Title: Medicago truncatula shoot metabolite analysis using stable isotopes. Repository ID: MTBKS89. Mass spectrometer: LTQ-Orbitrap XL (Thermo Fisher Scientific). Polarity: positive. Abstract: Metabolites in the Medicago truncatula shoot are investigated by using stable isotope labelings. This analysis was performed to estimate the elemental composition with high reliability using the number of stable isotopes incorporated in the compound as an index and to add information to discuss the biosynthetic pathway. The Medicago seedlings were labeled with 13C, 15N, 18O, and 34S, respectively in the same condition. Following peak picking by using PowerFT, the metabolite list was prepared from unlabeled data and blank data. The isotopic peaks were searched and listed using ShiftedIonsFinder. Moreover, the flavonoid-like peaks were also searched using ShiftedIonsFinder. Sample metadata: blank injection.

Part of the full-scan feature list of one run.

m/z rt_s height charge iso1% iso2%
154.991 306 1.9e4 - - -
147.031 306 1.5e4 - - -
223.013 306 7.8e3 - - -
199.997 308 3.0e4 - - -
181.986 308 2.8e4 - - -
120.057 308 2.2e4 - - -
199.030 308 2.1e4 - - -
267.268 308 1.9e4 - - -
259.050 308 1.7e4 - - -
209.078 308 1.6e4 - - -
172.977 308 1.4e4 - - -
217.075 308 1.3e4 - - -
235.076 308 1.2e4 - - -
329.287 308 1.1e4 - - -
111.039 308 1.1e4 - - -
223.093 308 1.0e4 - - -
273.066 308 9.4e3 - - -
256.146 308 7.8e3 - - -
115.112 311 2.9e4 - - -
172.019 311 2.7e4 - - -
281.248 311 2.5e4 - - -
203.059 311 2.4e4 - - -
443.374 311 1.6e4 - - -
190.107 311 1.3e4 - - -
127.065 311 1.2e4 - - -
146.019 311 1.2e4 - - -
112.029 311 1.1e4 - - -
405.322 313 2.9e4 - - -
118.069 313 2.3e4 - - -
1221.991 313 2.2e4 - - -
172.097 313 1.9e4 - - -
133.122 313 1.8e4 - - -
354.319 313 1.7e4 - - -
110.009 313 1.7e4 - - -
129.091 313 1.6e4 - - -
461.330 313 1.6e4 - - -
167.107 313 1.6e4 - - -
227.128 313 1.4e4 - - -
387.311 313 1.2e4 - - -
133.097 313 1.2e4 - - -
167.034 313 1.1e4 - - -
186.007 313 1.0e4 - - -
116.107 313 9.3e3 - - -
247.085 313 9.1e3 - - -
427.378 315 3.2e4 - - -
125.096 315 2.9e4 - - -
101.096 315 2.6e4 - - -
297.243 315 2.2e4 - - -
148.097 315 1.7e4 - - -
178.009 315 1.7e4 - - -
211.133 315 1.5e4 - - -
279.232 315 1.5e4 - - -
143.070 315 1.3e4 - - -
265.253 315 1.0e4 - - -
276.181 315 1.0e4 - - -
478.353 315 9.8e3 - - -
140.002 315 8.2e3 - - -
131.070 318 2.7e4 - - -
223.064 318 2.1e4 - - -
111.081 318 1.8e4 - - -
643.588 318 1.5e4 - - -
123.117 318 1.4e4 - - -
285.279 318 1.0e4 - - -
149.045 318 1.0e4 - - -
177.164 318 8.9e3 - - -
305.912 320 2.7e4 - - -
109.101 320 2.5e4 - - -
141.089 320 2.0e4 - - -
100.521 320 1.4e4 - - -
369.280 320 1.3e4 - - -
193.085 320 1.3e4 - - -
121.101 320 1.2e4 - - -
236.907 320 1.1e4 - - -
113.096 320 1.1e4 - - -
251.126 320 9.5e3 - - -
576.719 320 8.9e3 - - -
469.314 320 8.3e3 - - -
253.142 320 8.0e3 - - -
157.122 322 2.8e4 - - -
124.037 322 2.7e4 - - -
106.951 322 2.7e4 - - -
237.925 322 2.5e4 - - -
175.954 322 2.4e4 - - -
195.099 322 2.2e4 - - -
136.022 322 1.8e4 - - -
183.138 322 1.6e4 - - -
305.245 322 1.5e4 - - -
449.360 322 1.4e4 - - -
301.141 322 1.4e4 - - -
168.920 322 1.3e4 - - -
271.188 322 1.3e4 - - -
237.110 322 1.1e4 - - -
109.065 322 1.0e4 - - -
576.837 322 9.7e3 - - -
229.143 322 9.4e3 - - -
125.032 322 8.3e3 - - -
295.152 322 8.2e3 - - -
253.910 322 8.1e3 - - -
153.053 322 8.1e3 - - -
575.392 322 7.9e3 - - -
298.877 322 7.8e3 - - -
121.086 322 7.7e3 - - -
129.052 325 2.1e4 - - -
195.174 325 9.8e3 - - -
107.086 325 9.7e3 - - -
108.081 325 9.5e3 - - -
209.946 325 8.9e3 - - -
209.154 325 8.8e3 - - -
125.060 325 8.7e3 - - -
255.196 325 8.1e3 - - -
139.075 327 1.8e4 - - -
215.128 327 1.8e4 - - -
225.185 327 7.9e3 - - -
104.054 327 7.7e3 - - -
299.258 330 1.3e4 - - -
183.102 332 3.0e4 - - -
159.102 332 3.0e4 - - -
113.107 332 2.7e4 - - -
176.981 332 1.6e4 - - -
117.102 332 9.2e3 - - -
187.958 332 8.5e3 - - -
157.086 334 2.8e4 - - -
169.122 334 2.6e4 - - -
115.075 334 2.0e4 - - -
130.521 334 2.0e4 - - -
181.122 334 2.0e4 - - -
195.084 334 1.6e4 - - -
216.160 334 1.4e4 - - -
142.094 334 8.2e3 - - -
191.128 334 8.1e3 - - -
102.055 337 2.0e4 - - -
1121.998 337 1.8e4 - - -
106.992 337 1.8e4 - - -
199.133 337 1.7e4 - - -
163.129 337 1.5e4 - - -
239.164 337 1.5e4 - - -
201.112 337 1.2e4 - - -
195.091 337 9.4e3 - - -
290.191 337 9.2e3 - - -
176.128 337 8.0e3 - - -
163.135 341 1.8e4 - - -
137.096 341 1.5e4 - - -
163.136 341 1.2e4 - - -
391.274 341 9.1e3 - - -
159.006 341 8.8e3 - - -
294.228 341 8.0e3 - - -
187.003 344 2.4e4 - - -
153.091 344 2.2e4 - - -
211.169 344 1.9e4 - - -
248.149 344 1.1e4 - - -
252.217 346 1.4e4 - - -
188.128 346 1.4e4 - - -
233.175 346 1.2e4 - - -
193.159 346 8.7e3 - - -
151.112 348 2.0e4 - - -
176.014 348 1.7e4 - - -
179.107 348 1.1e4 - - -
1321.985 348 1.1e4 - - -
397.191 348 9.4e3 - - -
294.264 348 9.4e3 - - -
175.097 348 9.3e3 - - -
342.300 348 8.8e3 - - -
154.967 348 7.9e3 - - -
151.035 351 2.5e4 - - -
193.086 351 1.8e4 - - -
100.076 351 1.1e4 - - -
223.988 351 1.1e4 - - -
220.154 351 1.1e4 - - -
112.076 351 1.0e4 - - -
231.159 351 9.5e3 - - -
194.139 351 8.2e3 - - -
185.154 353 2.5e4 - - -
269.248 353 1.4e4 - - -
195.091 353 1.3e4 - - -
158.154 353 1.2e4 - - -
253.216 353 1.2e4 - - -
1022.004 353 1.1e4 - - -
119.082 353 1.1e4 - - -
195.994 353 9.1e3 - - -
391.295 353 8.7e3 - - -
312.013 353 8.0e3 - - -
134.045 358 2.4e4 - - -
271.917 358 1.5e4 - - -
314.269 358 1.1e4 - - -
159.113 360 1.3e4 - - -
205.144 360 8.0e3 - - -
207.124 360 7.9e3 - - -
577.114 360 7.8e3 - - -
241.180 363 9.6e3 - - -
201.149 363 8.8e3 - - -
175.148 363 8.6e3 - - -
225.996 363 8.5e3 - - -
244.154 363 8.3e3 - - -
232.154 365 3.2e4 - - -
187.097 365 2.1e4 - - -
303.884 365 1.8e4 - - -
200.336 365 1.3e4 - - -
176.972 365 1.2e4 - - -
230.175 365 1.1e4 - - -
177.956 365 9.8e3 - - -
832.241 365 9.2e3 - - -
204.967 367 2.5e4 - - -
175.090 367 1.9e4 - - -
324.217 367 1.8e4 - - -
124.039 367 1.7e4 - - -
195.138 367 1.2e4 - - -
230.984 367 9.5e3 - - -
156.966 367 8.2e3 - - -
295.049 367 8.1e3 - - -
472.436 370 1.3e4 - - -
148.061 370 1.1e4 - - -
154.967 372 9.0e3 - - -
391.274 372 8.0e3 - - -
196.038 375 8.2e3 - - -
266.233 377 1.5e4 - - -
576.966 377 8.4e3 - - -
239.164 379 9.8e3 - - -
232.928 382 9.0e3 - - -
200.334 384 1.2e4 - - -
244.191 384 9.0e3 - - -
160.987 387 1.9e4 - - -
213.149 387 1.7e4 - - -
218.139 387 1.3e4 - - -
252.198 387 1.0e4 - - -
122.097 387 9.6e3 - - -
478.353 387 9.2e3 - - -
272.934 387 9.2e3 - - -
322.238 387 8.0e3 - - -
272.186 387 7.7e3 - - -
260.186 389 1.6e4 - - -
237.149 389 9.0e3 - - -
163.135 389 8.4e3 - - -
149.081 389 8.3e3 - - -
204.123 391 3.1e4 - - -
229.143 391 1.1e4 - - -
125.988 391 1.1e4 - - -
271.188 391 8.1e3 - - -
144.992 394 1.6e4 - - -
360.150 396 1.4e4 - - -
124.039 396 1.3e4 - - -
235.154 396 7.7e3 - - -
328.321 401 1.8e4 - - -
392.356 401 1.5e4 - - -
196.085 401 1.4e4 - - -
216.207 404 1.6e4 - - -
239.164 404 9.8e3 - - -
204.160 404 9.1e3 - - -
174.113 404 8.8e3 - - -
175.148 404 8.2e3 - - -
342.300 404 8.0e3 - - -
296.147 404 7.9e3 - - -
193.086 406 1.4e4 - - -
166.098 406 1.4e4 - - -
187.133 406 1.3e4 - - -
274.165 406 9.1e3 - - -
199.097 406 7.9e3 - - -
202.144 408 1.3e4 - - -
156.138 411 1.2e4 - - -
116.071 411 1.1e4 - - -
444.405 413 1.7e4 - - -
212.149 413 7.7e3 - - -
214.918 418 2.5e4 - - -
184.969 421 1.4e4 - - -
195.099 421 9.0e3 - - -
577.182 421 8.1e3 - - -
124.039 423 1.8e4 - - -
246.170 423 1.7e4 - - -
138.066 425 1.1e4 - - -
255.196 425 7.9e3 - - -
218.175 428 9.0e3 - - -
108.988 430 1.4e4 - - -
311.313 430 9.7e3 - - -
119.961 430 9.3e3 - - -
213.112 432 1.0e4 - - -
181.011 432 9.3e3 - - -
121.086 432 7.9e3 - - -
199.988 435 3.2e4 - - -
159.969 435 2.7e4 - - -
250.991 435 2.5e4 - - -
230.985 435 2.0e4 - - -
139.963 435 1.7e4 - - -
230.890 435 1.2e4 - - -
200.328 435 1.1e4 - - -
274.201 435 1.1e4 - - -
137.107 435 9.0e3 - - -
239.164 435 8.5e3 - - -
227.938 437 2.9e4 - - -
263.900 437 2.7e4 - - -
185.117 437 2.0e4 - - -
195.084 437 1.9e4 - - -
254.949 437 1.7e4 - - -
200.996 437 1.5e4 - - -
290.196 437 1.4e4 - - -
125.082 437 1.4e4 - - -
255.159 437 1.3e4 - - -
239.128 437 1.2e4 - - -
129.055 437 9.2e3 - - -
343.339 440 2.7e4 1 28 -
190.002 440 2.5e4 - - -
271.227 440 2.0e4 - - -
199.169 440 2.0e4 - - -
228.123 440 1.8e4 - - -
197.117 440 1.8e4 - - -
347.298 440 1.7e4 - - -
152.017 440 1.6e4 - - -
173.985 440 1.5e4 - - -
197.154 440 1.3e4 - - -
449.360 440 9.3e3 - - -
113.023 440 8.2e3 - - -
120.110 440 7.7e3 - - -
190.029 442 2.6e4 - - -
156.014 442 1.0e4 - - -
244.238 442 8.1e3 - - -
364.325 444 2.0e4 1 22 -
118.086 444 1.9e4 - - -
213.018 444 1.5e4 - - -
142.035 444 1.2e4 - - -
124.087 444 9.0e3 - - -
163.135 444 7.9e3 - - -
198.985 447 2.2e4 - - -
262.165 447 1.5e4 - - -
294.206 447 1.4e4 - - -
129.030 447 8.3e3 - - -
195.026 449 2.5e4 - - -
128.107 449 2.4e4 - - -
152.128 449 2.3e4 - - -
149.012 449 1.4e4 - - -
576.935 449 1.1e4 - - -
141.114 449 1.1e4 - - -
138.031 449 9.5e3 - - -
121.008 449 9.3e3 - - -
134.081 449 9.1e3 - - -
125.982 449 8.4e3 - - -
110.009 452 2.5e4 - - -
205.012 452 2.4e4 - - -
175.003 452 1.8e4 - - -
142.123 452 1.8e4 - - -
134.997 452 1.5e4 - - -
241.144 452 8.1e3 - - -
288.181 452 7.7e3 - - -
160.987 454 1.8e4 - - -
192.043 454 1.7e4 - - -
238.201 454 1.2e4 - - -
246.944 454 9.6e3 - - -
222.999 454 9.4e3 - - -
212.149 454 8.5e3 - - -
168.983 454 8.3e3 - - -
183.043 454 8.3e3 - - -
170.958 454 8.2e3 - - -
214.918 457 3.1e4 - - -
288.922 457 1.5e4 - - -
129.979 457 1.5e4 - - -
272.934 457 1.3e4 - - -
210.054 457 1.3e4 - - -
102.128 457 1.0e4 - - -
245.009 457 8.2e3 - - -
273.955 457 8.1e3 - - -
226.952 457 7.8e3 - - -
210.964 459 2.8e4 - - -
282.905 459 2.7e4 - - -
237.925 459 2.3e4 - - -
169.937 459 2.0e4 - - -
133.976 459 1.4e4 - - -
227.954 459 1.2e4 - - -
241.050 459 1.0e4 - - -
209.946 459 8.4e3 - - -
175.954 459 8.2e3 - - -
169.027 459 8.1e3 - - -
213.160 462 1.5e4 - - -
214.012 462 1.3e4 - - -
199.975 462 9.8e3 - - -
305.912 462 9.6e3 - - -
254.915 462 9.1e3 - - -
130.008 462 8.0e3 - - -
158.964 464 1.7e4 - - -
195.083 464 9.1e3 - - -
176.032 464 8.2e3 - - -
196.002 466 9.7e3 - - -
277.922 466 8.1e3 - - -
299.895 471 9.4e3 - - -
132.102 471 8.5e3 - - -
223.169 474 7.9e3 - - -
282.021 476 1.4e4 - - -
200.324 476 1.1e4 - - -
149.961 479 1.1e4 - - -
126.990 481 2.1e4 - - -
141.014 481 9.9e3 - - -
177.956 486 1.6e4 - - -
158.097 486 8.0e3 - - -
159.006 493 8.4e3 - - -
187.096 501 1.6e4 - - -
254.009 511 8.1e3 - - -
173.030 518 2.6e4 - - -
195.092 520 1.5e4 - - -
354.336 520 1.1e4 - - -
196.038 520 8.1e3 - - -
178.028 525 2.0e4 - - -
577.077 533 7.9e3 - - -
577.037 535 8.2e3 - - -
201.008 538 1.5e4 - - -
